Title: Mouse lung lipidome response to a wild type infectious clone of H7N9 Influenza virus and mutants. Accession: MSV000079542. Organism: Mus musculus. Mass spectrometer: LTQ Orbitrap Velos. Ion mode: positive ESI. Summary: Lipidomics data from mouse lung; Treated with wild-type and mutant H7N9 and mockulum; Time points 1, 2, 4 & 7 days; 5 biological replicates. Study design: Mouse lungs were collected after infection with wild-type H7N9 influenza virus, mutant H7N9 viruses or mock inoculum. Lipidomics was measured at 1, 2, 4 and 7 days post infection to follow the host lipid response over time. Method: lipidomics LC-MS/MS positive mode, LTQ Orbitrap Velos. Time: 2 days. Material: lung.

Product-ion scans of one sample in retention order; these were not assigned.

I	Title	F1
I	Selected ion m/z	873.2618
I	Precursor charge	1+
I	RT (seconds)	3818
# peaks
183.9881, 19
599.5331, 52
617.5902, 7
687.7268, 21
688.7203, 9
731.7382, 16
785.8835, 9
799.4382, 7
812.6149, 23
813.6838, 100
814.6646, 57
815.5343, 7
827.0422, 7
827.8660, 8
829.0905, 7
829.7946, 12
854.8201, 49
855.7848, 28
$$$$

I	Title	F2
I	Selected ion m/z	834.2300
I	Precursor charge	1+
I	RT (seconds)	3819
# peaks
149.0443, 58
184.0726, 24
221.0836, 60
225.0421, 29
239.0940, 30
281.0502, 40
285.0085, 34
299.0606, 54
300.0616, 21
301.0576, 21
341.0161, 18
355.0687, 100
356.0691, 54
357.0664, 68
359.0273, 25
361.0253, 18
415.0346, 16
417.0335, 18
$$$$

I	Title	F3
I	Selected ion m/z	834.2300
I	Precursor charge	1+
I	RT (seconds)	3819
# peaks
221.0817, 6
267.0015, 11
269.0257, 6
281.0759, 24
282.0585, 11
283.0617, 11
341.0670, 5
355.0772, 100
356.0937, 52
357.0686, 67
429.1339, 11
430.1376, 8
431.0962, 11
503.1578, 9
504.1411, 10
505.1528, 18
774.5735, 7
817.1520, 6
$$$$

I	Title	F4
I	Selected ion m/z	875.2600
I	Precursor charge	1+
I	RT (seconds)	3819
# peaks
183.9968, 4
601.6261, 8
733.7324, 100
734.7100, 57
735.4739, 3
752.7119, 5
788.5923, 4
815.8275, 4
829.8842, 4
831.6892, 85
832.6685, 48
857.6256, 13
858.4474, 4
861.3934, 5
$$$$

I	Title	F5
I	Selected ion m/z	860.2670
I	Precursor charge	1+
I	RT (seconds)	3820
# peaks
355.2298, 36
674.6874, 58
675.6565, 46
677.6606, 12
719.7111, 23
747.2942, 11
761.6946, 11
772.5476, 49
773.5850, 66
799.8560, 26
800.6993, 26
801.6442, 85
803.2947, 66
804.4175, 100
816.7540, 11
841.7933, 44
842.8265, 31
843.7407, 13
$$$$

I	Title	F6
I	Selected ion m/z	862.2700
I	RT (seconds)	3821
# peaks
184.0525, 7
207.9588, 8
355.1009, 7
589.5037, 7
590.6221, 9
655.6074, 15
676.7462, 12
677.6506, 28
679.7229, 14
764.7755, 11
774.6532, 10
775.6069, 31
802.7192, 86
803.7167, 100
805.4147, 7
817.7159, 7
843.9987, 18
844.8593, 15
$$$$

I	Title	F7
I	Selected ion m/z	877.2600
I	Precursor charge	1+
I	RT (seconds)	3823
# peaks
184.0991, 17
603.6565, 9
621.6067, 11
649.9926, 8
735.6051, 100
736.7079, 70
813.7031, 7
814.9285, 7
816.7064, 8
817.6865, 9
818.7999, 16
833.7346, 43
834.7156, 20
841.7854, 8
842.7482, 11
858.9692, 11
859.7794, 30
860.8597, 7
$$$$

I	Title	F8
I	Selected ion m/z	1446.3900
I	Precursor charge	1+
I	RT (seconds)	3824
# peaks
573.5228, 46
599.5657, 13
611.3181, 12
729.9016, 6
749.8317, 11
821.2905, 13
823.7979, 11
845.7815, 11
847.6302, 100
853.6564, 21
873.6527, 87
920.1312, 17
955.9559, 11
1057.2543, 7
1183.9257, 8
1189.9867, 14
1350.3181, 13
1383.5629, 13
$$$$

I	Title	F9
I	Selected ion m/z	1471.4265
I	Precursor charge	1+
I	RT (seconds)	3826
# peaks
599.5848, 26
600.6702, 5
601.7427, 3
753.9473, 4
855.6136, 20
873.4838, 100
874.4573, 7
881.7561, 14
897.5122, 6
899.4974, 4
1134.2255, 5
1161.9760, 3
1192.0945, 8
1436.4075, 6
1453.9705, 9
$$$$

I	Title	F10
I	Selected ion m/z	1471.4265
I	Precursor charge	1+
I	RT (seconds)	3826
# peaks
574.4629, 16
623.5557, 17
848.4893, 22
850.8409, 16
851.6348, 27
869.6914, 30
870.4185, 50
871.6157, 51
872.5790, 100
873.5283, 40
877.4209, 18
879.7408, 26
896.5647, 13
898.6282, 42
975.0773, 26
1108.7421, 23
1255.2430, 29
1408.0082, 13
$$$$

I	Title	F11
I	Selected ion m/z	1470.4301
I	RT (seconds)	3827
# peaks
429.1109, 32
601.8141, 29
736.1644, 28
851.3119, 25
853.6383, 76
854.3231, 43
869.4839, 100
870.5005, 38
871.5697, 60
877.5612, 28
879.5332, 86
881.1733, 39
895.7162, 39
896.3822, 34
1129.9142, 51
1369.3387, 26
1370.4235, 25
1409.2533, 28
$$$$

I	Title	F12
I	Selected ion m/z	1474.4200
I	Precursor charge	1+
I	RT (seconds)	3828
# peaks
599.6637, 13
600.6387, 6
601.5891, 27
873.5873, 95
874.6971, 17
875.5559, 100
901.6260, 4
1216.2068, 4
1388.9425, 4
$$$$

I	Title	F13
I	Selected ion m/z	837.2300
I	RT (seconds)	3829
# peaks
281.0212, 6
281.9998, 5
283.0579, 9
283.9925, 5
355.0372, 17
356.0416, 21
357.0455, 42
358.0366, 29
359.0169, 16
360.0087, 6
431.0531, 5
505.0996, 5
506.0982, 7
507.1122, 5
651.5698, 8
776.6064, 6
777.6428, 100
778.6233, 60
$$$$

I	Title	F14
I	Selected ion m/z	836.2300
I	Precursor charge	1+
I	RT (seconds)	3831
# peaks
146.9812, 15
149.0442, 22
221.0834, 19
223.0793, 12
281.0501, 13
283.0470, 11
287.0056, 12
299.0608, 14
301.0577, 18
355.0687, 22
356.0689, 23
357.0664, 42
358.0664, 17
361.0251, 13
652.5976, 100
653.6024, 39
776.5891, 29
777.5939, 15
$$$$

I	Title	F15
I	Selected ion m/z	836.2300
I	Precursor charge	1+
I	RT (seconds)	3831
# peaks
268.9937, 3
280.9898, 5
281.9728, 5
282.9753, 8
355.0345, 17
356.0602, 20
357.0234, 40
358.0128, 13
359.0241, 11
431.1302, 4
505.0489, 7
507.1141, 4
651.5330, 12
652.6270, 4
653.6431, 3
776.6443, 100
777.6008, 50
819.1570, 5
$$$$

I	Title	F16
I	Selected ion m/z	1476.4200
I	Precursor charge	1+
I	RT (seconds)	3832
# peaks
574.5170, 6
601.4197, 26
602.6313, 13
856.4974, 4
857.6165, 4
871.4790, 4
873.8381, 48
874.6283, 64
875.5887, 100
876.5531, 35
877.5034, 36
878.3378, 4
903.5817, 14
1195.7496, 4
1292.4945, 4
1458.1627, 5
$$$$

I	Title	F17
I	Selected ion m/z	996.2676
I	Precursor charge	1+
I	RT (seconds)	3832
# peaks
207.0466, 4
237.0283, 100
266.9643, 5
281.1182, 8
311.0866, 20
341.0771, 5
355.0584, 14
371.0846, 8
385.0807, 6
429.1367, 10
445.2260, 10
459.1104, 9
503.1162, 6
519.2402, 5
533.2615, 7
607.0822, 8
681.3076, 8
$$$$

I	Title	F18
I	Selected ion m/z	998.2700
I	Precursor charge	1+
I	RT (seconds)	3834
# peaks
223.0615, 6
237.0781, 100
238.0785, 20
239.0744, 15
311.0966, 6
$$$$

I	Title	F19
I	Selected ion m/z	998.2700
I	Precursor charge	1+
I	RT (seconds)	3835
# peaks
237.0253, 100
237.9644, 39
239.0370, 23
311.1367, 15
312.1196, 9
313.0717, 6
340.9578, 6
355.1687, 9
356.0962, 6
357.0877, 6
429.1893, 7
505.2383, 7
607.1958, 7
683.3262, 7
835.7151, 13
836.7450, 11
966.3947, 6
980.0288, 8
$$$$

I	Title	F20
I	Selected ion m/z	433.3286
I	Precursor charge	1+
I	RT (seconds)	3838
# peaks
85.1139, 29
127.0414, 59
141.0446, 69
149.0149, 18
210.9549, 6
275.1298, 100
289.0722, 97
293.1882, 25
307.2539, 24
318.9562, 5
320.9519, 42
322.9418, 34
342.9931, 7
344.1366, 5
345.0084, 14
415.4088, 14
416.3946, 8
424.8877, 7
$$$$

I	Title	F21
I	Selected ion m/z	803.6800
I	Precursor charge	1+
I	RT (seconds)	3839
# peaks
183.9902, 100
184.9898, 24
186.0029, 8
661.5375, 3
662.6884, 38
747.3073, 9
748.3079, 4
759.6868, 6
760.6240, 9
784.8173, 8
785.7576, 24
$$$$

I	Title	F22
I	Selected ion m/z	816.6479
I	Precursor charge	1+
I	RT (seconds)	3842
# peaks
184.0294, 100
185.0026, 12
632.7164, 4
798.7991, 3
799.8252, 6
$$$$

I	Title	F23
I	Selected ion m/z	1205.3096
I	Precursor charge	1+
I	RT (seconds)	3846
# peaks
324.9470, 48
355.1476, 74
356.1238, 36
357.1060, 35
371.0695, 65
372.0768, 35
431.0612, 36
445.0801, 73
445.9436, 89
447.0619, 29
520.0266, 32
617.5087, 39
839.3529, 45
864.5015, 27
1119.0869, 30
1161.0364, 47
1188.1218, 100
1189.4889, 37
$$$$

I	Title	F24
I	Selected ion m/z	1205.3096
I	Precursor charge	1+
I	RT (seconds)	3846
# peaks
281.0436, 51
341.0375, 100
342.0551, 25
355.1079, 85
356.0565, 81
371.1194, 73
372.1808, 27
429.2695, 22
445.2158, 77
446.1427, 65
519.2932, 23
520.3797, 27
578.1250, 29
621.0467, 20
668.2115, 29
781.9163, 20
1187.2108, 23
1188.1364, 22
$$$$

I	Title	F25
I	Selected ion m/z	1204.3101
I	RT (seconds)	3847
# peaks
267.0307, 22
281.0285, 32
341.0325, 45
355.0564, 100
359.2703, 13
371.0795, 74
429.1244, 62
763.6173, 10
835.9069, 14
866.6315, 12
900.4906, 14
910.9500, 17
1100.3489, 13
1101.5227, 11
1131.9087, 19
1146.5583, 25
1172.9055, 12
1186.3048, 37
$$$$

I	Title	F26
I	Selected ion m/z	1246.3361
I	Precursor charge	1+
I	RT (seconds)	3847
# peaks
599.3872, 27
614.7587, 32
642.4016, 24
740.9987, 26
825.0813, 28
925.9741, 30
928.5935, 21
977.8486, 28
983.0507, 28
1012.9359, 26
1132.9633, 25
1165.2114, 28
1188.8767, 34
1191.1021, 38
1199.1472, 23
1217.6080, 24
1229.8611, 100
1232.1543, 28
$$$$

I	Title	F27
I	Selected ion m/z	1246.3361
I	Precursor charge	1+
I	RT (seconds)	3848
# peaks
577.3566, 36
648.6329, 36
697.4430, 37
814.0151, 42
908.5021, 69
939.9429, 38
1004.2837, 97
1016.1158, 36
1019.0958, 45
1157.1792, 43
1159.3809, 42
1168.0592, 35
1168.7767, 65
1202.1364, 35
1215.0503, 51
1228.1888, 93
1229.0415, 60
1246.3473, 100
$$$$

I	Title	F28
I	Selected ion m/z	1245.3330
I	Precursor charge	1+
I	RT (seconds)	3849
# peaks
592.7771, 46
617.5177, 38
790.6991, 57
812.7803, 61
875.6411, 53
889.5260, 58
1004.0010, 39
1101.2529, 46
1127.9553, 65
1136.3014, 61
1164.0458, 49
1183.2302, 45
1185.0720, 74
1192.5514, 41
1200.1774, 41
1210.3129, 39
1227.2256, 82
1228.0529, 100
$$$$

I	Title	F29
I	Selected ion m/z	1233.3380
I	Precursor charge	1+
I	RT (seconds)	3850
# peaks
281.0753, 14
341.1511, 13
461.2647, 15
584.6703, 11
812.8818, 13
824.9487, 33
877.8694, 19
921.4825, 21
1005.8562, 19
1007.0671, 20
1126.3055, 12
1145.0680, 13
1148.3928, 13
1173.1588, 24
1185.1990, 16
1190.1057, 30
1215.1309, 100
1215.8181, 14
$$$$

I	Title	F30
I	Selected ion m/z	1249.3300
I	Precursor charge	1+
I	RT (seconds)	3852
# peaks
626.3309, 39
755.7296, 76
806.6537, 47
841.9406, 39
844.8362, 63
912.9841, 56
946.6604, 72
960.8073, 67
980.6404, 41
987.0492, 60
1064.9834, 64
1102.7440, 47
1114.7625, 42
1162.2546, 48
1201.2244, 51
1213.2711, 60
1214.0807, 41
1231.3402, 100
$$$$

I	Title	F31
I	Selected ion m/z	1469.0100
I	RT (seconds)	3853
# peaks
589.3574, 12
734.6907, 43
735.6683, 27
748.8236, 16
835.9209, 11
848.6650, 21
851.5137, 25
852.6483, 24
869.5425, 100
870.4889, 71
871.5187, 12
877.6881, 23
878.5292, 37
895.4924, 85
896.4529, 46
930.5557, 11
1334.9849, 16
1451.4023, 25
$$$$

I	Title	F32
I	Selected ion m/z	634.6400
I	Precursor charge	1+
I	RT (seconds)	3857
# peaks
252.2675, 12
253.2711, 12
254.2742, 3
264.2677, 84
265.2710, 100
266.2743, 29
268.2989, 7
282.2781, 22
283.2815, 24
284.2848, 7
369.3908, 4
616.6318, 7
634.6389, 4
$$$$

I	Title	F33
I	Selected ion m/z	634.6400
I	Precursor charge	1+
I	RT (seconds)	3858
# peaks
264.2563, 61
265.2582, 66
266.2560, 13
282.2594, 9
283.2647, 8
369.4005, 7
603.7175, 14
604.6983, 14
614.9797, 5
615.7082, 100
616.6354, 89
617.3052, 5
$$$$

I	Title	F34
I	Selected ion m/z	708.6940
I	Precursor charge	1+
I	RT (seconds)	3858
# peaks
184.0722, 18
185.0764, 4
495.2639, 56
551.3257, 100
607.3879, 67
663.4518, 13
$$$$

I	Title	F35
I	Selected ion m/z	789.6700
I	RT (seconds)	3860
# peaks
184.0051, 100
184.9873, 12
604.4913, 9
770.7346, 3
771.7250, 12
789.6791, 8
$$$$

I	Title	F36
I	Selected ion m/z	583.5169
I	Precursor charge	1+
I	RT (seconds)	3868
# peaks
267.1477, 57
279.1327, 6
281.1373, 6
282.1642, 9
285.1671, 100
299.3477, 12
327.1689, 25
337.2795, 8
393.2583, 8
453.2809, 6
509.2664, 12
520.2963, 12
523.4532, 37
525.4698, 16
527.4849, 8
538.4337, 9
565.4673, 42
566.5129, 19
$$$$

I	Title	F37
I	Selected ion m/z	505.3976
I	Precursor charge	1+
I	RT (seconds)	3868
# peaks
198.9096, 6
253.2061, 6
281.0722, 17
283.0976, 14
375.3443, 7
401.0361, 6
417.1892, 25
442.3320, 7
445.3800, 15
447.2256, 24
459.6530, 16
460.4252, 27
469.5083, 18
470.7899, 7
486.8684, 11
487.5058, 100
488.4112, 21
496.7475, 6
$$$$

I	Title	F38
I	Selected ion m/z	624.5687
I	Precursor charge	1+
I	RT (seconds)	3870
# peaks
221.0341, 25
269.2891, 27
283.2873, 11
295.0872, 12
337.3787, 18
338.3319, 16
339.3170, 10
369.2376, 26
431.0327, 14
443.1067, 10
561.5182, 53
564.5035, 21
566.5247, 14
568.3682, 62
579.4559, 35
589.6542, 14
606.5029, 100
607.5038, 96
$$$$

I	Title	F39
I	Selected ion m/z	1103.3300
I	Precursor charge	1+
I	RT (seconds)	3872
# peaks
149.0441, 3
163.0597, 6
223.0628, 5
237.0783, 100
238.0788, 36
239.0750, 23
240.0758, 4
311.0964, 7
$$$$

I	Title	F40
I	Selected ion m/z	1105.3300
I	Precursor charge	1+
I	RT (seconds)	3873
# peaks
163.0600, 5
223.0628, 8
224.0644, 4
237.0784, 100
238.0788, 47
239.0749, 49
240.0764, 14
241.0722, 3
311.0964, 5
312.0974, 3
313.0946, 4
$$$$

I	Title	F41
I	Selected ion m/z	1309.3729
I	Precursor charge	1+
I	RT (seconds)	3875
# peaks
328.8427, 10
341.1081, 6
355.3513, 4
357.3035, 8
358.7757, 7
429.1523, 10
431.1249, 11
445.2354, 4
503.2352, 22
575.4073, 7
802.4103, 5
831.5588, 6
875.7133, 6
1244.7528, 7
1260.4375, 56
1261.4082, 100
1275.3048, 21
1292.3459, 4
$$$$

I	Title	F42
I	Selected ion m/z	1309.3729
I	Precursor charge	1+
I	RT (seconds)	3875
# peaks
356.1939, 5
429.0081, 4
430.1150, 4
503.3085, 5
577.0942, 4
657.5613, 8
746.7535, 8
753.8837, 7
775.8170, 4
1181.3843, 8
1209.2024, 9
1222.2303, 6
1241.3250, 3
1243.9429, 6
1246.2645, 3
1258.8651, 10
1260.3831, 100
1274.2188, 17
$$$$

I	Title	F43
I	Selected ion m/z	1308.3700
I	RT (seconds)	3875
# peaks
340.9940, 8
355.0649, 57
429.1856, 28
445.2724, 16
533.3345, 9
658.7115, 9
724.6780, 8
1006.3862, 7
1020.6218, 8
1037.0269, 9
1196.9514, 12
1243.2213, 9
1248.2356, 11
1259.2283, 100
1271.8773, 11
1273.4935, 23
1290.3625, 26
1291.3123, 11
$$$$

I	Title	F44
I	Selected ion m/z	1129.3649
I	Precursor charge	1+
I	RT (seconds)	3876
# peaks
456.8012, 12
557.4362, 8
735.1488, 10
855.8179, 11
873.8988, 9
875.8428, 10
898.1129, 9
941.8712, 7
965.8632, 12
969.0093, 8
995.8373, 8
1008.8754, 8
1042.2126, 9
1051.4264, 8
1053.2667, 100
1070.2627, 9
1085.5087, 7
1112.1556, 24
$$$$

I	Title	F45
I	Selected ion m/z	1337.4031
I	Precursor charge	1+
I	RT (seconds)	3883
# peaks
341.1115, 49
342.0742, 30
355.1505, 43
356.1065, 100
429.1313, 59
430.0104, 48
503.1852, 81
504.1840, 22
505.2556, 52
576.5559, 26
617.6209, 33
755.8491, 29
891.4465, 24
1056.3011, 24
1126.7150, 22
1260.3690, 35
1261.4651, 56
1275.4725, 46
$$$$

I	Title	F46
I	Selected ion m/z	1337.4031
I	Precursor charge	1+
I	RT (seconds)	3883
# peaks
281.0334, 22
282.0648, 24
340.9813, 21
355.1307, 88
356.2777, 27
429.1436, 100
430.0902, 49
503.1310, 46
504.0617, 30
577.2037, 21
662.6453, 17
927.5743, 18
947.2440, 18
1052.1559, 24
1260.1925, 47
1274.4769, 75
1277.2780, 29
1307.5050, 22
$$$$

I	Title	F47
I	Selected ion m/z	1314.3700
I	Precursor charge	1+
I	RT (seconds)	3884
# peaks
826.0354, 55
853.8104, 49
1258.9084, 70
1265.6224, 100
1270.0820, 66
$$$$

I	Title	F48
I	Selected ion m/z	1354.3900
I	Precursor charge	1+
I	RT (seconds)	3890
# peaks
1040.4789, 44
1108.1552, 66
1160.2682, 42
1170.0638, 47
1224.2596, 13
1311.6517, 75
1318.2085, 46
1336.3665, 100
$$$$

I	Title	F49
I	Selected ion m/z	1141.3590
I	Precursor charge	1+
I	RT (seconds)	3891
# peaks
449.4019, 23
535.5648, 15
765.6450, 13
835.7048, 15
838.7902, 18
922.0411, 17
973.6227, 12
1009.5955, 12
1028.6508, 13
1057.5049, 13
1061.1447, 18
1081.4561, 12
1082.2845, 42
1084.9100, 19
1086.3722, 16
1094.1014, 13
1123.9656, 55
1124.9822, 100
$$$$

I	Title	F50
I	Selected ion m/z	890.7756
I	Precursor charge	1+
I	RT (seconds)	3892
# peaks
95.0848, 5
101.0593, 4
121.1008, 6
124.9983, 3
146.9812, 65
184.0723, 100
195.1096, 3
206.0220, 3
207.9964, 6
317.2091, 6
571.8529, 3
617.4015, 3
685.6080, 23
701.3735, 3
707.5905, 51
803.5481, 5
831.5785, 11
867.8571, 4
$$$$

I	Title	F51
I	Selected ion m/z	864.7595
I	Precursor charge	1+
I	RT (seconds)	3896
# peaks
95.0853, 7
109.1007, 5
121.1004, 3
124.9996, 4
146.9812, 100
184.0724, 99
207.9970, 12
659.5941, 32
680.6266, 11
681.5558, 44
681.6475, 61
805.5292, 6
805.6411, 13
$$$$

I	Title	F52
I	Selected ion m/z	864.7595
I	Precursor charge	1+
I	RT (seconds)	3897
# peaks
549.5750, 7
551.6033, 5
563.5890, 13
565.5782, 6
577.5668, 8
590.5720, 9
591.5118, 21
593.6141, 5
619.6261, 5
679.6793, 5
681.6304, 13
723.7448, 4
804.8042, 6
805.6244, 100
806.6412, 4
819.7865, 4
846.6390, 4
847.7922, 12
$$$$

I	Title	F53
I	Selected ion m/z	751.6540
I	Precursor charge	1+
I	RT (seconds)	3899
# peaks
364.3642, 14
365.3065, 8
388.2824, 8
390.2913, 9
391.3485, 14
593.5847, 13
608.6375, 14
610.5831, 8
611.5718, 22
627.6235, 100
628.6478, 10
649.6068, 63
667.5983, 18
677.6912, 10
695.6202, 15
706.5938, 45
733.6265, 43
734.7137, 9
$$$$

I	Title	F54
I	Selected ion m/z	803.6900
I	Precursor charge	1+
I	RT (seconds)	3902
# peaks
184.0003, 100
185.0081, 13
186.0578, 4
576.5994, 5
662.6731, 21
759.5818, 3
760.6921, 5
784.8390, 8
785.7400, 20
786.6740, 8
803.6785, 13
$$$$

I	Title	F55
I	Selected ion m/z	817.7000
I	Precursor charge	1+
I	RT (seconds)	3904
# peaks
183.9883, 100
184.9725, 19
185.9642, 4
798.6675, 8
799.7218, 17
$$$$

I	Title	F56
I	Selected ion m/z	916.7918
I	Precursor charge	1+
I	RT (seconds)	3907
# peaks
575.5197, 66
589.5083, 84
591.5031, 52
601.5284, 25
603.6525, 14
615.5106, 100
616.5189, 13
617.5278, 80
618.5841, 18
619.5850, 24
851.4948, 11
853.8805, 26
857.6803, 19
871.7771, 92
881.7893, 25
898.8672, 25
899.8524, 38
916.7864, 34
$$$$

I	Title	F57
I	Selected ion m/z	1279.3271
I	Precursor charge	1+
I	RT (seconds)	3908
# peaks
324.9435, 20
341.0610, 59
342.0335, 41
355.0663, 99
356.1602, 43
371.1272, 45
372.2186, 23
429.1313, 48
430.1204, 27
431.0929, 29
445.1188, 80
446.2429, 100
447.0727, 20
503.0837, 27
504.1363, 28
519.1807, 38
989.9486, 21
1262.2346, 62
$$$$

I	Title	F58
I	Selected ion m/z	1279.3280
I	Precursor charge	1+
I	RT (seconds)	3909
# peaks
341.0762, 78
355.1390, 100
356.2488, 11
371.1202, 34
372.2605, 11
429.0703, 40
445.1516, 68
503.2200, 22
504.1843, 13
519.2394, 16
520.0652, 32
652.6819, 14
889.6888, 12
938.0094, 13
1064.2124, 26
1178.2439, 11
1235.1406, 11
1244.0789, 13
$$$$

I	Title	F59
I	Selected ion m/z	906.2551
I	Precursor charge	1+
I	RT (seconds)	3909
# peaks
149.0443, 48
167.0547, 11
221.0836, 60
225.0421, 40
239.0941, 32
281.0502, 34
285.0087, 34
295.1024, 5
299.0608, 49
341.0168, 53
344.9754, 10
355.0688, 100
359.0275, 87
400.9836, 14
415.0353, 17
418.9944, 8
429.0875, 31
475.0020, 6
$$$$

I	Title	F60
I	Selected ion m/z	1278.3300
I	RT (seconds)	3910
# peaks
267.0827, 10
281.0161, 18
326.8989, 28
340.9668, 46
355.0929, 78
355.9247, 9
371.1350, 58
429.0683, 100
445.2000, 55
503.2527, 17
519.1106, 22
1012.5031, 11
1169.9863, 9
1218.1252, 13
1228.1356, 10
1243.3296, 9
1260.2865, 25
1261.4545, 12
$$$$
